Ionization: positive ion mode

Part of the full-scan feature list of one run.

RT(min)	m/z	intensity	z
17.26	355.281	5.4e1	-
17.26	678.686	5.1e1	-
17.26	607.592	4.8e1	-
17.26	682.626	3.0e1	-
17.26	573.514	2.9e1	-
17.26	506.478	2.3e1	-
17.26	809.839	2.1e1	-
17.26	701.406	2.0e1	-
17.26	186.149	1.8e1	-
17.26	543.460	1.3e1	-
17.26	576.921	1.1e1	-
17.27	413.273	5.0e1	-
17.27	531.387	4.7e1	-
17.27	546.493	3.6e1	-
17.27	539.541	2.6e1	-
17.27	537.918	2.5e1	-
17.27	572.517	2.5e1	-
17.27	703.682	2.3e1	-
17.27	508.944	2.1e1	-
17.27	742.496	2.1e1	-
17.27	103.957	2.1e1	-
17.27	257.135	2.0e1	-
17.27	521.493	1.9e1	-
17.27	839.635	1.5e1	-
17.28	635.636	4.2e1	-
17.28	536.507	4.1e1	-
17.28	617.579	3.7e1	-
17.28	510.493	3.6e1	-
17.28	645.613	3.2e1	-
17.28	566.892	2.8e1	-
17.28	102.091	1.9e1	-
17.28	588.541	4.5e1	-
17.28	621.613	4.4e1	-
17.28	615.555	3.4e1	-
17.28	488.373	2.3e1	-
17.28	802.794	2.2e1	-
17.28	528.543	1.9e1	-
17.29	616.581	5.4e1	-
17.29	661.638	3.1e1	-
17.29	643.599	2.8e1	-
17.29	427.289	2.2e1	-
17.29	518.469	1.9e1	-
17.29	717.712	1.6e1	-
17.30	595.600	4.1e1	-
17.30	612.635	3.1e1	-
17.30	741.866	2.3e1	-
17.31	536.519	4.9e1	-
17.31	649.640	4.3e1	-
17.31	642.600	3.9e1	-
17.31	570.485	2.5e1	-
17.31	731.730	2.1e1	-
17.32	602.563	5.2e1	-
17.32	508.484	3.2e1	-
17.32	573.510	2.8e1	-
17.32	547.496	2.4e1	-
17.32	496.486	2.2e1	-
17.32	641.569	2.0e1	-
17.32	505.449	1.4e1	-
17.33	637.638	4.2e1	-
17.33	559.500	2.2e1	-
17.33	498.497	2.0e1	-
17.33	462.858	1.5e1	-
17.34	674.651	5.4e1	-
17.34	553.550	4.0e1	-
17.34	702.688	4.0e1	-
17.34	524.510	3.8e1	-
17.34	647.629	3.2e1	-
17.34	598.525	2.7e1	-
17.34	726.690	2.3e1	-
17.34	492.444	2.2e1	-
17.34	304.294	1.5e1	-
17.34	600.551	3.8e1	-
17.34	575.526	3.1e1	-
17.34	535.498	3.0e1	-
17.34	708.726	2.7e1	-
17.34	742.722	2.1e1	-
17.35	588.551	4.5e1	-
17.35	651.669	3.6e1	-
17.35	549.520	3.3e1	-
17.35	570.584	2.9e1	-
17.35	572.525	2.8e1	-
17.35	575.407	2.4e1	-
17.35	528.556	2.0e1	-
17.35	685.649	1.6e1	-
17.36	362.927	5.0e1	-
17.36	574.533	4.4e1	-
17.36	744.736	2.3e1	-
17.36	427.305	2.2e1	-
17.36	519.456	2.0e1	-
17.36	585.507	1.9e1	-
17.36	770.837	1.7e1	-
17.36	733.736	1.5e1	-
17.36	774.779	1.3e1	-
17.37	554.556	5.2e1	1
17.37	522.498	4.4e1	-
17.37	633.605	4.2e1	-
17.37	413.277	3.8e1	-
17.37	508.491	3.6e1	-
17.37	455.311	3.4e1	-
17.37	716.704	3.2e1	-
17.37	615.552	3.0e1	-
17.37	643.604	2.5e1	-
17.37	537.908	2.4e1	-
17.37	645.618	2.4e1	-
17.37	326.877	2.1e1	-
17.37	514.527	1.6e1	-
17.38	469.929	4.7e1	-
17.38	534.502	3.4e1	-
17.38	102.094	1.6e1	-
17.38	824.557	1.4e1	-
17.39	684.207	4.3e1	-
17.39	609.606	4.3e1	-
17.39	536.512	4.2e1	-
17.39	563.524	3.9e1	-
17.39	611.621	3.1e1	-
17.39	575.539	2.8e1	-
17.39	496.478	2.6e1	-
17.39	694.714	2.5e1	-
17.39	655.596	2.0e1	-
17.39	579.568	4.0e1	-
17.39	642.586	3.8e1	-
17.39	549.504	3.1e1	-
17.39	1023.662	1.8e1	-
17.39	701.215	1.7e1	-
17.39	555.441	1.4e1	-
17.39	429.315	1.3e1	-
17.40	656.610	4.1e1	-
17.40	510.497	3.3e1	-
17.40	583.593	3.0e1	-
17.40	702.862	2.8e1	-
17.40	686.206	2.6e1	-
17.40	542.557	2.3e1	-
17.40	444.334	1.9e1	-
17.40	700.220	1.9e1	-
17.40	365.894	1.6e1	-
17.40	776.798	1.1e1	-
17.41	698.217	4.6e1	-
17.41	718.714	4.0e1	-
17.41	823.530	2.7e1	-
17.41	197.975	2.2e1	-
17.41	732.721	1.8e1	-
17.41	584.502	1.7e1	-
17.41	462.842	1.3e1	-
17.42	540.541	5.2e1	-
17.42	338.343	4.5e1	-
17.42	603.557	3.9e1	-
17.42	631.591	3.3e1	-
17.42	633.617	3.3e1	-
17.42	730.722	2.9e1	-
17.42	587.531	2.8e1	-
17.42	525.512	2.5e1	-
17.42	671.638	1.7e1	-
17.43	688.671	5.1e1	-
17.43	617.576	4.1e1	-
17.43	589.542	4.0e1	-
17.43	584.599	3.8e1	-
17.43	684.648	3.2e1	-
17.43	685.216	2.9e1	-
17.43	703.686	2.7e1	-
17.43	528.548	2.6e1	-
17.43	689.164	2.5e1	1
17.43	504.443	1.4e1	-
17.43	485.348	1.3e1	-
17.44	664.678	5.5e1	-
17.44	273.167	5.4e1	-
17.44	628.577	4.7e1	-
17.44	704.699	4.4e1	-
17.44	574.524	4.0e1	-
17.44	734.769	3.6e1	-
17.44	498.903	3.6e1	-
17.44	553.543	3.0e1	-
17.44	570.596	2.9e1	-
17.44	679.691	2.4e1	-
17.44	666.829	2.0e1	-
17.44	331.214	1.8e1	-
17.44	530.842	1.6e1	-
17.45	642.594	4.0e1	-
17.45	615.568	3.1e1	-
17.45	605.895	2.8e1	-
17.45	572.512	2.8e1	-
17.45	766.741	2.1e1	-
17.45	301.154	1.9e1	-
17.45	619.594	5.1e1	-
17.45	413.268	4.9e1	-
17.45	565.549	4.1e1	-
17.45	625.644	3.8e1	-
17.45	442.300	3.5e1	-
17.45	511.504	2.0e1	-
17.46	577.546	4.8e1	-
17.46	688.661	4.8e1	-
17.46	637.645	4.7e1	-
17.46	520.486	3.2e1	-
17.46	508.481	3.2e1	-
17.46	523.498	3.0e1	-
17.46	741.868	2.2e1	-
17.46	599.522	2.1e1	-
17.46	599.627	1.7e1	-
17.46	259.156	1.4e1	-
17.47	612.637	2.6e1	-
17.47	102.093	2.2e1	-
17.47	746.726	2.2e1	-
17.47	514.523	1.9e1	-
17.47	667.703	1.9e1	-
17.47	685.423	1.6e1	-
17.48	663.665	4.1e1	-
17.48	575.524	4.1e1	-
17.48	443.333	3.1e1	-
17.48	670.616	3.1e1	-
17.48	186.150	2.0e1	-
17.48	541.550	1.7e1	-
17.48	492.446	1.6e1	-
17.48	501.857	1.4e1	-
17.49	526.532	3.8e1	1
17.49	569.589	2.6e1	-
17.49	521.487	1.5e1	-
17.50	536.516	4.9e1	-
17.50	566.885	3.6e1	-
17.50	553.545	3.6e1	-
17.50	633.608	3.6e1	-
17.50	597.612	3.4e1	-
17.50	653.675	2.8e1	-
17.50	627.553	2.2e1	-
17.50	698.237	1.8e1	-
17.50	935.698	1.2e1	-
17.50	644.599	5.5e1	-
17.50	574.532	3.9e1	-
17.50	570.587	3.3e1	-
17.50	714.685	2.8e1	-
17.50	555.573	2.6e1	-
17.50	466.407	1.3e1	-
17.50	468.448	1.2e1	-
17.50	420.327	1.1e1	-
17.51	567.559	4.1e1	-
17.51	549.510	3.3e1	-
17.51	455.314	3.0e1	-
17.51	613.543	2.5e1	-
17.51	728.697	2.5e1	-
17.51	669.610	2.3e1	-
17.51	573.516	1.9e1	-
17.52	593.576	5.6e1	-
17.52	652.675	5.2e1	-
17.52	630.588	5.2e1	-
17.52	672.640	4.8e1	-
17.52	644.611	4.7e1	-
17.52	567.567	4.6e1	-
17.52	560.513	4.4e1	-
17.52	609.610	4.3e1	-
17.52	692.698	4.1e1	-
17.52	546.498	3.8e1	-
17.52	677.671	3.5e1	-
17.52	583.601	3.0e1	-
17.52	698.658	2.7e1	-
17.52	421.326	2.7e1	-
17.52	547.501	2.3e1	-
17.52	543.569	1.2e1	-
17.53	1022.661	3.7e1	-
17.53	506.463	2.7e1	-
17.53	715.706	2.2e1	-
17.53	742.712	1.7e1	-
17.53	773.796	1.6e1	-
17.53	440.946	1.2e1	-
17.54	674.659	4.9e1	-
17.54	548.518	4.6e1	-
17.54	534.499	4.1e1	-
17.54	614.553	3.4e1	-
17.54	645.609	3.3e1	-
17.54	510.502	3.2e1	-
17.54	561.507	2.5e1	-
17.54	359.231	2.2e1	-
17.54	599.514	2.0e1	-
17.54	945.852	1.9e1	-
17.54	519.470	1.6e1	-
17.55	678.679	5.2e1	-
17.55	588.552	4.4e1	-
17.55	702.685	4.1e1	-
17.55	182.193	3.7e1	-
17.55	522.504	3.7e1	-
17.55	714.669	3.4e1	-
17.55	304.971	2.9e1	-
17.55	555.448	1.6e1	-
17.55	315.179	1.6e1	-
17.55	103.958	1.6e1	-
17.55	748.766	1.5e1	-
17.56	616.574	5.3e1	-
17.56	579.565	4.4e1	-
17.56	229.141	3.7e1	-
17.56	587.522	3.1e1	-
17.56	512.510	3.0e1	-
17.56	584.610	2.7e1	-
17.56	217.104	2.3e1	-
17.56	236.973	2.1e1	-
17.56	774.795	1.3e1	-
17.56	693.699	2.9e1	-
17.56	718.714	2.3e1	-
17.56	542.560	2.3e1	-
17.56	555.583	2.1e1	-
17.56	530.460	2.0e1	-
17.56	498.506	1.9e1	-
17.56	518.463	1.8e1	-
17.57	770.814	2.8e1	-
17.57	186.153	2.8e1	-
17.57	558.494	2.6e1	-
17.57	537.517	2.5e1	-
17.57	654.579	1.8e1	-
17.57	508.936	1.7e1	-
17.57	575.404	1.4e1	-
17.58	582.584	5.5e1	-
17.58	664.662	5.3e1	-
17.58	694.691	4.5e1	-
17.58	672.634	4.1e1	1
17.58	653.655	3.0e1	-
17.58	716.691	3.0e1	-
17.58	615.559	2.7e1	-
17.58	496.484	2.2e1	-
17.58	558.501	2.0e1	-
17.58	259.154	1.8e1	-
17.58	365.888	1.8e1	-
17.59	593.585	3.0e1	-
17.59	399.312	2.5e1	-
17.59	573.511	2.4e1	-
17.59	559.378	1.4e1	-
17.60	638.656	5.2e1	-
17.60	649.641	4.6e1	-
17.60	102.128	4.5e1	-
17.60	215.124	4.2e1	-
17.60	100.112	3.9e1	-
17.60	659.628	2.0e1	-
17.60	607.475	1.3e1	-
17.61	105.955	5.0e1	-
17.61	656.616	4.0e1	-
17.61	614.564	2.9e1	-
17.61	547.491	2.6e1	-
17.61	326.882	2.3e1	-
17.61	624.633	5.1e1	-
17.61	635.636	3.3e1	-
17.61	703.706	2.3e1	-
17.61	687.648	2.1e1	-
17.61	557.463	1.4e1	-
17.62	639.647	2.7e1	-
17.62	1039.715	2.4e1	-
17.62	462.853	2.3e1	-
17.62	661.651	2.1e1	-
17.63	676.665	4.8e1	-
17.63	588.541	4.2e1	-
17.63	431.918	2.1e1	-
17.63	197.977	1.9e1	-
17.63	294.937	1.9e1	-
17.63	521.490	1.6e1	-
17.64	401.940	5.5e1	-
17.64	841.800	3.3e1	-
17.64	628.583	3.1e1	-
17.64	469.104	2.0e1	-
17.64	848.858	1.7e1	-
17.64	598.830	1.4e1	-
17.65	605.897	5.6e1	-
17.65	938.766	5.2e1	-
17.65	577.537	3.4e1	-
17.65	679.671	2.6e1	-
17.65	542.562	1.7e1	-
17.66	945.835	5.0e1	-
17.66	680.664	3.5e1	-
17.66	1149.791	3.1e1	-
17.66	229.145	3.0e1	-
17.66	665.674	2.8e1	-
17.66	1346.691	2.7e1	-
17.66	1181.745	2.3e1	-
17.66	547.503	1.9e1	-
17.66	1174.691	1.8e1	-
17.66	1075.738	1.5e1	-
17.67	624.639	5.3e1	-
17.67	1246.757	4.5e1	-
17.67	1314.738	3.6e1	-
17.67	1222.764	3.2e1	-
17.67	744.750	2.9e1	-
17.67	601.550	2.7e1	-
17.67	1382.724	2.7e1	-
17.67	687.643	2.7e1	-
17.67	1414.667	2.6e1	-
17.67	803.790	2.5e1	-
17.67	818.776	2.0e1	-
17.67	1110.787	5.6e1	-
17.67	607.583	5.2e1	-
17.67	666.818	4.5e1	-
17.67	1210.730	3.0e1	-
17.67	510.490	2.3e1	-
17.67	1450.726	2.1e1	-
17.67	1422.849	1.7e1	-
17.67	1179.766	1.5e1	-
17.68	809.860	5.1e1	-
17.68	1006.750	4.8e1	-
17.68	413.271	3.8e1	-
17.68	686.661	3.8e1	-
17.68	771.839	3.3e1	-
17.68	1353.767	2.8e1	-
17.68	909.787	2.6e1	-
17.69	877.843	5.3e1	-
17.69	1013.813	4.6e1	-
17.69	716.708	3.3e1	-
17.69	1222.744	3.0e1	-
17.69	1262.741	1.9e1	-
